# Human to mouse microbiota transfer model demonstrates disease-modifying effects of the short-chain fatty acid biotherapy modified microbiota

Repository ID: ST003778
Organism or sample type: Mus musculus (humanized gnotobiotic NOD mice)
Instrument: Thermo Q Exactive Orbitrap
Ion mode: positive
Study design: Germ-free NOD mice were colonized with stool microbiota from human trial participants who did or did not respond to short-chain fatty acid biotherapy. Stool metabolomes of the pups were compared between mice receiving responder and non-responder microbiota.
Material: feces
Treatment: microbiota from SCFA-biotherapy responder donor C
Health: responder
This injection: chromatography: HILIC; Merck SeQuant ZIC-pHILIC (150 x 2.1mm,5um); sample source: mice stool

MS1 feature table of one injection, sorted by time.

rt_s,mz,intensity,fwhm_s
653,274.2131,9.4e5,15
654,301.0897,4.9e6,34
654,138.0495,4.7e6,15
654,175.0795,2.9e6,18
654,349.1520,1.9e6,14
654,266.0888,1.5e6,29
654,159.0634,1.3e6,25
654,249.1093,1.1e6,17
654,137.0811,1.0e6,12
655,255.1340,4.9e6,28
655,295.1420,4.8e6,13
655,248.1496,2.8e6,15
655,202.1192,2.3e6,25
655,314.1227,1.7e6,36
655,138.0433,1.7e6,12
655,153.0543,1.3e6,20
655,270.1097,1.1e6,23
655,326.1234,1.0e6,31
655,124.0396,1.0e6,21
656,225.0987,4.5e6,19
656,278.1130,1.9e6,16
656,305.1499,1.6e6,12
656,310.0910,9.9e5,87
656,169.0694,9.6e5,9
657,334.1763,1.9e6,17
658,312.1563,1.6e6,19
658,299.1605,1.3e6,117
658,183.0964,1.1e6,13
658,246.1340,9.9e5,35
659,269.1100,3.2e6,21
659,196.1084,2.8e6,13
659,319.1501,2.4e6,16
659,383.1819,1.6e6,30
659,313.0525,1.6e6,17
659,384.1874,1.5e6,22
659,371.1576,1.1e6,22
659,430.1769,1.1e6,15
659,214.1081,2.3e6,24
659,348.1564,1.2e6,15
659,239.1506,1.0e6,24
660,260.1496,4.6e6,18
660,86.0965,3.0e6,16
660,225.1125,2.7e6,15
660,283.0908,2.4e6,16
660,179.1071,1.8e6,13
660,127.0393,1.2e6,70
660,92.1104,1.2e6,16
660,231.0860,1.1e6,30
660,165.0915,9.9e5,9
661,243.1232,4.9e6,14
661,176.1287,3.3e6,24
661,324.1301,3.1e6,26
661,148.0609,2.5e6,16
661,421.1588,2.4e6,24
661,304.1766,2.0e6,18
661,282.1088,1.4e6,36
661,172.0722,9.7e5,15
662,265.1053,4.4e6,13
663,375.1927,4.5e6,17
663,100.0759,1.4e6,21
664,178.0716,3.2e6,20
664,213.0872,2.7e6,27
664,297.1812,1.4e6,14
665,211.1061,4.9e6,16
665,278.0890,4.2e6,16
665,243.0980,2.2e6,27
665,289.1130,2.1e6,24
665,275.1608,1.4e6,14
665,227.1144,1.3e6,19
665,309.1447,1.1e6,31
666,176.0923,3.8e6,19
666,183.0747,3.5e6,16
666,210.0767,3.2e6,35
666,174.1242,3.1e6,13
666,334.0923,1.7e6,16
666,371.1828,1.5e6,20
666,299.1727,1.3e6,11
666,447.1551,1.3e6,13
666,329.1712,1.1e6,44
667,236.0924,3.9e6,19
667,271.1291,2.4e6,67
667,236.0671,1.5e6,17
667,147.0767,9.6e5,23
668,252.0870,3.5e6,21
668,291.1061,1.7e6,29
668,311.1597,1.5e6,30
668,180.1162,1.3e6,14
668,359.1447,1.3e6,19
668,118.0959,1.0e6,13
668,227.0532,9.8e5,12
668,255.1458,9.6e5,16
669,278.1502,1.1e6,23
669,344.1327,1.0e6,26
669,239.1030,2.1e6,27
669,322.1760,1.1e6,14
669,382.1624,9.6e5,13
670,202.1081,3.4e6,57
670,191.1032,2.3e6,37
670,178.1079,2.3e6,46
670,223.0957,1.1e6,20
670,209.0925,1.0e6,26
671,323.1609,1.4e6,21
671,277.1037,1.3e6,48
671,372.1811,1.0e6,14
671,324.1924,9.5e5,29
672,273.1081,4.3e6,18
672,344.1488,1.7e6,15
672,315.1566,1.7e6,13
672,300.1063,1.0e6,62
672,316.1520,9.3e5,6
673,494.1790,4.7e6,12
673,225.0874,2.2e6,39
673,145.1198,1.8e6,14
673,266.1603,1.2e6,16
673,298.1497,1.1e6,13
673,522.2111,1.0e6,17
673,346.0919,9.9e5,17
674,188.1034,3.6e6,17
674,265.1551,1.3e6,18
674,284.0748,1.2e6,28
674,302.2081,9.3e5,17
675,144.1023,5.0e6,18
675,241.1176,2.2e6,17
675,472.1997,1.4e6,10
675,350.1373,1.3e6,33
675,353.1707,1.3e6,17
675,327.0963,1.1e6,12
676,374.1568,4.7e6,50
676,104.1070,1.7e6,14
676,211.0948,1.7e6,12
676,195.1135,1.6e6,16
676,119.0553,1.4e6,16
676,287.1625,1.0e6,14
676,281.1619,1.0e6,13
677,357.1647,2.8e6,30
677,236.1283,2.5e6,13
677,343.1982,1.7e6,18
677,415.1822,1.2e6,37
677,197.1024,1.1e6,12
677,402.1921,9.9e5,9
678,219.0863,1.6e6,30
678,333.1558,1.4e6,15
678,346.1488,1.0e6,20
679,333.1165,3.4e6,12
679,245.1613,3.2e6,17
679,172.0973,1.2e6,46
679,341.1709,1.1e6,35
679,468.1714,9.6e5,17
680,158.0928,3.3e6,15
680,336.1922,1.4e6,19
680,367.1502,1.6e6,25
680,161.0643,1.1e6,19
681,303.1383,1.8e6,28
681,483.2469,1.7e6,17
681,328.1525,1.2e6,9
681,353.1335,1.1e6,29
682,236.1140,1.8e6,34
682,157.0976,1.2e6,20
682,190.0716,1.2e6,24
682,385.1610,9.5e5,51
683,175.1162,3.5e6,15
683,277.1181,2.9e6,17
683,111.0555,2.5e6,16
683,104.0530,2.4e6,14
683,314.1720,2.3e6,17
683,345.1302,1.7e6,20
683,296.0737,1.7e6,14
683,344.0921,1.3e6,17
683,138.0490,1.2e6,17
683,332.1477,1.1e6,39
683,148.0609,1.0e6,18
684,182.1026,2.2e6,11
684,194.1031,1.2e6,19
684,369.1660,1.0e6,41
684,271.0606,9.3e5,73
686,241.1067,1.6e6,46
686,302.1230,1.0e6,8
687,272.1251,2.4e6,15
687,186.0878,1.8e6,19
688,280.1402,4.2e6,44
688,206.0666,2.5e6,17
689,236.1498,3.9e6,14
689,224.0923,2.6e6,25
689,382.1617,1.6e6,20
689,263.0896,1.5e6,16
689,259.0794,1.3e6,46
689,285.1571,1.0e6,26
690,286.1413,2.0e6,20
690,251.1396,1.8e6,16
690,335.1350,1.1e6,13
691,221.0928,1.8e6,20
691,262.0927,1.0e6,58
691,226.0822,9.6e5,19
692,111.0443,3.9e6,21
692,180.0773,2.6e6,13
692,276.1430,2.2e6,14
692,315.1178,2.1e6,25
692,231.1343,1.5e6,17
692,344.1664,1.3e6,39
692,305.1350,1.2e6,40
